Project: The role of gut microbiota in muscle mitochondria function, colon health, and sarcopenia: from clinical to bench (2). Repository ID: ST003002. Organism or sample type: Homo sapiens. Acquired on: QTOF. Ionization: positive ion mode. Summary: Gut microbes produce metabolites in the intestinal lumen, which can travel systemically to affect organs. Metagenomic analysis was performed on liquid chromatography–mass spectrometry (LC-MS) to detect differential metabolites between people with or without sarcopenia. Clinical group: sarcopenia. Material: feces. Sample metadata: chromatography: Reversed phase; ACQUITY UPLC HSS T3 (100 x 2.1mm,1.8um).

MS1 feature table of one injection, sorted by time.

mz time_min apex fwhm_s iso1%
93.070 1.80 1.4e3 3 -
339.039 1.80 9.2e2 4 -
175.008 1.80 9.0e2 4 -
105.045 1.80 7.1e2 3 -
188.068 1.80 4.4e2 4 -
289.010 1.80 3.6e2 2 -
390.653 1.80 2.9e2 3 -
295.128 1.80 2.6e2 2 -
91.055 1.81 1.6e3 4 -
79.055 1.81 1.5e3 4 -
204.033 1.81 1.2e3 4 -
170.081 1.81 8.9e2 7 -
267.029 1.81 8.5e2 5 -
371.181 1.81 7.1e2 4 -
369.111 1.81 6.4e2 3 -
248.077 1.81 6.1e2 3 -
286.036 1.81 4.0e2 2 -
119.073 1.81 3.9e2 2 -
279.018 1.81 3.8e2 3 -
301.139 1.82 1.3e3 4 -
275.160 1.82 1.2e3 5 -
237.124 1.82 6.1e2 14 -
483.203 1.83 4.7e2 6 -
240.144 1.83 3.8e2 3 -
170.129 1.83 3.0e2 3 -
253.154 1.84 1.6e3 6 24
279.142 1.84 9.1e2 5 -
81.034 1.84 8.8e2 5 -
198.112 1.84 7.8e2 4 -
185.081 1.84 6.0e2 8 -
345.176 1.84 5.5e2 14 -
615.280 1.84 4.3e2 2 -
272.936 1.84 3.9e2 5 -
96.961 1.84 3.7e2 10 -
191.118 1.85 1.0e3 6 -
160.076 1.85 1.0e3 5 -
125.025 1.85 7.1e2 29 -
68.994 1.85 6.2e2 35 -
85.029 1.85 5.0e2 7 -
188.128 1.85 3.2e2 2 -
162.055 1.86 1.2e3 6 -
250.107 1.86 5.5e2 6 -
351.155 1.86 3.6e2 2 -
284.151 1.86 3.5e2 10 -
126.998 1.86 3.3e2 4 -
265.155 1.86 2.9e2 5 -
263.096 1.87 1.2e3 4 -
297.145 1.87 8.2e2 6 -
227.138 1.87 6.6e2 9 -
230.112 1.87 6.1e2 4 -
278.186 1.87 5.9e2 4 -
254.101 1.87 5.6e2 5 -
344.128 1.87 4.6e2 3 -
169.097 1.87 4.5e2 7 -
236.103 1.87 4.4e2 5 -
258.143 1.87 4.0e2 3 -
316.222 1.87 3.9e2 2 -
221.128 1.87 3.9e2 6 -
104.108 1.87 3.8e2 25 -
256.126 1.87 3.8e2 4 -
148.076 1.87 3.7e2 5 -
298.175 1.87 3.6e2 3 -
268.117 1.88 1.1e3 5 -
110.060 1.88 6.2e2 11 -
137.045 1.88 6.2e2 3 -
139.075 1.88 3.9e2 5 -
370.150 1.88 2.7e2 3 -
266.139 1.88 8.2e2 11 -
254.141 1.88 6.7e2 5 -
203.059 1.88 5.7e2 3 -
375.186 1.88 5.1e2 13 -
352.196 1.88 5.0e2 3 -
217.038 1.88 4.5e2 7 -
330.165 1.88 4.3e2 6 -
265.080 1.88 3.7e2 2 -
297.180 1.88 3.4e2 4 -
280.164 1.88 3.3e2 4 -
267.134 1.89 1.2e3 7 -
261.144 1.89 1.2e3 3 -
285.147 1.89 6.4e2 7 -
293.149 1.89 5.7e2 5 -
237.160 1.89 5.4e2 5 -
227.102 1.89 4.9e2 7 -
346.196 1.89 4.5e2 4 -
249.123 1.90 8.4e2 13 -
299.196 1.90 6.3e2 4 -
203.139 1.90 6.3e2 7 -
209.101 1.90 5.1e2 3 -
252.122 1.90 4.8e2 8 -
260.128 1.90 4.8e2 4 -
390.155 1.90 4.0e2 4 -
235.107 1.90 3.1e2 7 -
238.143 1.91 9.0e2 5 -
265.118 1.91 6.0e2 6 -
287.122 1.91 3.7e2 2 -
190.988 1.91 3.4e2 6 -
78.023 1.91 3.2e2 14 -
174.149 1.92 1.4e3 4 -
319.185 1.92 1.2e3 4 -
371.190 1.92 1.2e3 4 -
318.165 1.92 8.2e2 11 -
266.105 1.92 5.5e2 7 -
210.160 1.92 3.9e2 2 -
272.936 1.92 3.9e2 21 -
69.515 1.92 3.6e2 10 -
296.152 1.92 3.5e2 4 -
200.091 1.92 2.9e2 5 -
229.154 1.93 7.9e2 5 -
53.019 1.93 6.5e2 25 -
308.169 1.93 5.9e2 4 -
332.180 1.93 3.2e2 4 -
113.963 1.93 7.0e2 74 -
173.129 1.93 4.7e2 2 -
321.146 1.93 4.6e2 11 -
359.192 1.93 4.2e2 5 -
257.158 1.93 2.8e2 4 -
200.035 1.94 9.7e2 4 -
357.201 1.94 7.5e2 4 -
264.127 1.94 5.2e2 5 -
317.180 1.94 4.5e2 7 -
127.075 1.94 3.2e2 6 -
312.190 1.94 2.7e2 3 -
134.096 1.95 8.8e2 3 -
291.170 1.95 7.0e2 4 -
322.140 1.95 5.3e2 3 -
271.164 1.95 5.0e2 7 -
151.061 1.95 4.9e2 3 -
331.188 1.95 4.8e2 8 -
111.044 1.95 3.9e2 7 -
555.224 1.95 3.0e2 2 -
340.185 1.95 2.9e2 2 -
351.156 1.95 2.9e2 9 -
198.044 1.96 1.1e3 4 -
481.187 1.96 8.2e2 5 -
288.155 1.96 6.8e2 6 -
390.653 1.96 6.2e2 7 53
258.153 1.96 5.5e2 3 -
98.962 1.96 5.4e2 14 -
82.065 1.96 3.6e2 6 -
315.165 1.96 3.0e2 3 -
780.296 1.96 2.7e2 2 -
226.118 1.97 9.0e2 5 -
195.113 1.97 6.7e2 3 -
274.175 1.97 4.8e2 3 -
159.993 1.97 4.6e2 63 -
283.128 1.97 4.4e2 8 -
247.108 1.97 4.2e2 7 -
298.165 1.97 3.5e2 2 -
187.087 1.97 3.3e2 16 -
306.137 1.97 2.7e2 4 -
99.979 1.98 1.2e3 68 -
241.155 1.98 8.5e2 5 -
244.202 1.98 8.4e2 3 -
323.159 1.98 5.3e2 17 -
327.159 1.98 4.8e2 8 -
331.950 1.98 4.7e2 32 -
353.172 1.98 3.7e2 18 -
393.172 1.98 9.0e2 4 -
169.084 1.98 6.6e2 9 -
185.091 1.98 5.4e2 2 -
141.006 1.98 3.1e2 9 -
325.111 1.99 5.4e2 2 -
253.119 1.99 5.2e2 9 -
158.081 1.99 4.6e2 3 -
273.144 1.99 4.1e2 2 -
98.060 1.99 3.7e2 5 -
255.083 1.99 3.2e2 2 -
70.942 1.99 2.5e2 4 -
287.161 2.00 7.6e2 9 -
246.135 2.00 7.3e2 2 -
84.045 2.00 3.6e2 14 -
247.129 2.00 3.2e2 2 -
140.071 2.00 3.1e2 3 -
347.193 2.00 3.0e2 3 -
74.932 2.00 2.9e2 4 -
259.939 2.00 2.8e2 10 -
339.156 2.00 2.7e2 6 -
190.107 2.01 1.1e3 4 -
172.097 2.01 8.3e2 4 -
254.102 2.01 5.8e2 16 -
294.095 2.01 5.3e2 3 -
224.092 2.01 3.9e2 2 -
190.050 2.01 3.8e2 5 -
448.203 2.01 3.6e2 2 -
355.186 2.02 1.5e3 5 -
144.102 2.02 1.3e3 6 -
265.155 2.02 9.5e2 6 -
290.161 2.02 9.4e2 3 -
297.090 2.02 7.7e2 3 -
126.091 2.02 5.9e2 6 -
100.973 2.02 3.6e2 10 -
390.155 2.02 3.1e2 2 -
279.134 2.03 1.2e3 7 24
170.996 2.03 9.8e2 4 -
332.218 2.03 5.8e2 3 -
281.107 2.03 4.1e2 3 -
216.123 2.03 3.6e2 4 -
325.141 2.03 3.3e2 4 -
341.171 2.03 1.1e3 3 27
393.201 2.03 1.0e3 4 -
142.086 2.03 1.0e3 4 -
101.060 2.03 5.9e2 7 -
279.170 2.03 5.3e2 4 -
261.143 2.03 4.5e2 4 -
346.197 2.03 3.8e2 6 -
208.096 2.03 3.0e2 2 -
300.155 2.04 1.3e3 4 -
238.156 2.04 7.9e2 5 -
146.117 2.04 5.9e2 4 -
219.112 2.05 7.7e2 11 -
202.107 2.05 7.2e2 5 -
236.129 2.05 4.4e2 8 -
238.108 2.05 3.3e2 5 -
276.132 2.06 9.5e2 3 -
184.096 2.06 9.0e2 3 -
258.067 2.06 8.6e2 3 -
234.132 2.06 8.0e2 4 -
185.165 2.06 5.9e2 3 -
90.056 2.06 4.5e2 2 -
277.120 2.07 6.2e2 4 -
305.149 2.07 5.5e2 3 -
222.076 2.07 4.4e2 4 -
235.108 2.07 4.2e2 4 -
95.049 2.07 4.0e2 5 -
142.953 2.07 2.8e2 4 -
87.044 2.07 2.4e2 8 -
372.194 2.07 2.4e2 2 -
301.175 2.08 9.7e2 5 -
222.099 2.08 6.1e2 2 -
246.134 2.08 4.0e2 2 -
321.144 2.08 3.6e2 4 -
200.023 2.08 3.3e2 5 -
256.964 2.08 1.1e3 56 -
102.969 2.08 9.7e2 65 -
154.134 2.08 9.5e2 6 -
248.175 2.08 5.7e2 5 -
267.169 2.08 4.6e2 10 -
204.159 2.08 3.8e2 2 -
127.076 2.08 2.9e2 4 -
312.144 2.09 1.1e3 6 -
71.953 2.09 6.3e2 50 -
224.128 2.09 4.0e2 3 -
250.143 2.09 3.9e2 3 -
252.121 2.09 3.1e2 2 -
186.034 2.09 3.1e2 7 -
171.981 2.09 2.9e2 3 -
315.191 2.10 1.4e3 4 21
204.068 2.10 4.4e2 2 -
271.165 2.10 4.1e2 7 -
227.138 2.10 4.0e2 8 -
161.060 2.10 3.9e2 3 -
126.998 2.10 3.0e2 2 -
198.123 2.11 4.9e2 4 -
253.118 2.11 3.5e2 9 -
302.207 2.12 4.0e2 2 -
126.056 2.12 3.5e2 4 -
357.205 2.12 2.8e2 2 -
215.102 2.13 1.4e3 3 -
195.114 2.13 5.1e2 4 -
307.129 2.13 4.4e2 6 -
197.092 2.13 1.2e3 3 -
197.128 2.13 8.9e2 4 -
237.084 2.13 7.8e2 3 -
331.949 2.14 3.3e2 6 -
261.133 2.14 3.2e2 3 -
385.197 2.15 9.3e2 4 -
363.191 2.15 4.3e2 4 -
334.187 2.15 3.7e2 3 -
332.217 2.15 2.9e2 2 -
288.101 2.16 5.5e2 4 -
122.964 2.16 5.0e2 56 -
206.118 2.16 4.7e2 3 -
375.187 2.16 4.3e2 4 -
213.098 2.17 7.0e2 2 -
253.154 2.17 1.1e3 6 -
236.092 2.17 6.4e2 3 -
275.197 2.17 4.6e2 2 -
128.070 2.17 4.4e2 3 -
245.186 2.17 4.3e2 2 -
367.159 2.17 4.1e2 3 -
280.129 2.17 3.8e2 4 -
282.134 2.17 3.7e2 4 -
327.191 2.18 9.3e2 4 -
242.150 2.18 8.5e2 3 -
238.071 2.18 5.1e2 4 -
289.119 2.18 4.2e2 4 -
240.085 2.18 4.1e2 3 -
256.127 2.18 3.8e2 7 -
132.102 2.18 3.7e2 5 -
294.144 2.18 3.6e2 3 -
142.954 2.18 3.5e2 8 -
337.176 2.18 3.5e2 7 -
235.107 2.18 3.0e2 3 -
72.081 2.19 1.1e3 6 -
203.175 2.19 9.2e2 4 -
139.075 2.19 4.3e2 4 -
321.144 2.19 4.0e2 6 -
246.091 2.19 3.6e2 2 -
457.131 2.19 3.4e2 2 -
97.065 2.19 3.2e2 3 -
252.159 2.20 1.3e3 4 -
240.123 2.20 7.0e2 5 -
186.112 2.20 4.8e2 2 -
111.044 2.20 4.7e2 6 -
155.070 2.20 4.5e2 3 -
98.962 2.20 3.3e2 3 -
137.060 2.21 5.4e2 3 -
195.112 2.21 5.0e2 3 -
284.196 2.21 4.4e2 4 -
421.217 2.21 4.1e2 2 -
151.075 2.21 3.8e2 5 -
230.153 2.21 3.6e2 4 -
238.143 2.21 3.6e2 5 -
297.091 2.21 3.6e2 2 -
265.116 2.21 3.5e2 4 -
141.091 2.21 3.3e2 3 -
213.122 2.21 3.2e2 3 -
324.145 2.21 3.0e2 4 -
191.022 2.21 2.9e2 3 -
238.106 2.22 9.7e2 3 -
320.181 2.22 4.3e2 4 -
216.123 2.22 1.6e3 2 -
322.201 2.22 1.5e3 3 -
81.033 2.22 3.8e2 13 -
351.156 2.22 3.6e2 5 -
237.123 2.23 8.4e2 4 -
299.170 2.23 7.0e2 5 -
116.070 2.23 5.8e2 16 -
182.081 2.23 4.5e2 8 -
318.165 2.23 3.9e2 7 -
128.951 2.23 2.9e2 3 -
244.117 2.24 9.6e2 3 -
284.096 2.24 7.1e2 3 -
239.175 2.24 4.1e2 3 -
302.207 2.24 3.9e2 5 -
307.166 2.24 3.9e2 6 -
112.075 2.24 3.8e2 2 -
204.123 2.24 3.8e2 4 -
200.022 2.24 3.2e2 3 -
280.155 2.25 1.2e3 4 -
280.118 2.25 1.1e3 3 -
207.112 2.25 1.1e3 3 -
374.159 2.25 6.7e2 4 -
302.138 2.25 6.3e2 3 -
126.091 2.25 5.8e2 2 -
299.123 2.25 5.7e2 2 -
357.211 2.25 5.2e2 4 -
222.077 2.25 5.1e2 2 -
271.128 2.25 3.6e2 8 -
323.160 2.25 3.5e2 7 -
217.101 2.25 3.5e2 2 -
185.129 2.26 1.4e3 3 -
282.121 2.26 1.3e3 2 30
353.179 2.26 9.3e2 3 -
255.133 2.26 6.7e2 15 -
389.202 2.26 5.6e2 8 -
249.123 2.26 5.2e2 4 -
134.060 2.26 4.4e2 2 -
306.028 2.26 3.3e2 3 -
346.196 2.26 3.2e2 2 -
339.192 2.26 2.9e2 2 -
206.044 2.27 1.1e3 3 -
114.502 2.27 9.5e2 3 -
281.150 2.27 8.8e2 17 -
320.993 2.27 7.0e2 3 -
316.121 2.27 6.7e2 4 -
144.021 2.27 5.0e2 3 -
123.508 2.27 4.8e2 2 -
160.039 2.27 4.8e2 2 -
161.046 2.27 4.7e2 3 -
148.039 2.27 4.2e2 3 -
373.316 2.27 4.2e2 2 -
141.006 2.27 3.3e2 5 -
190.050 2.27 1.3e3 4 -
225.100 2.27 1.1e3 3 -
395.262 2.27 8.0e2 2 -
144.044 2.27 7.6e2 4 -
287.034 2.27 4.2e2 3 -
235.143 2.27 3.8e2 3 -
69.070 2.27 3.8e2 2 -
379.187 2.27 3.6e2 7 -
333.181 2.28 3.4e2 4 -
142.061 2.29 1.5e3 3 -
301.175 2.29 1.2e3 10 -
264.159 2.29 1.1e3 3 -
168.041 2.29 1.1e3 3 -
253.091 2.29 7.5e2 3 -
257.150 2.29 5.1e2 11 -
277.118 2.29 4.1e2 8 -
253.127 2.30 8.8e2 3 -
314.207 2.30 7.6e2 3 -
282.134 2.30 7.1e2 5 -
293.154 2.30 4.8e2 4 -
248.140 2.30 3.0e2 3 -
341.180 2.31 1.1e3 4 -
202.107 2.31 7.3e2 3 -
222.148 2.31 6.1e2 9 -
278.063 2.31 5.0e2 2 -
180.101 2.31 4.9e2 5 -
256.118 2.31 4.8e2 3 -
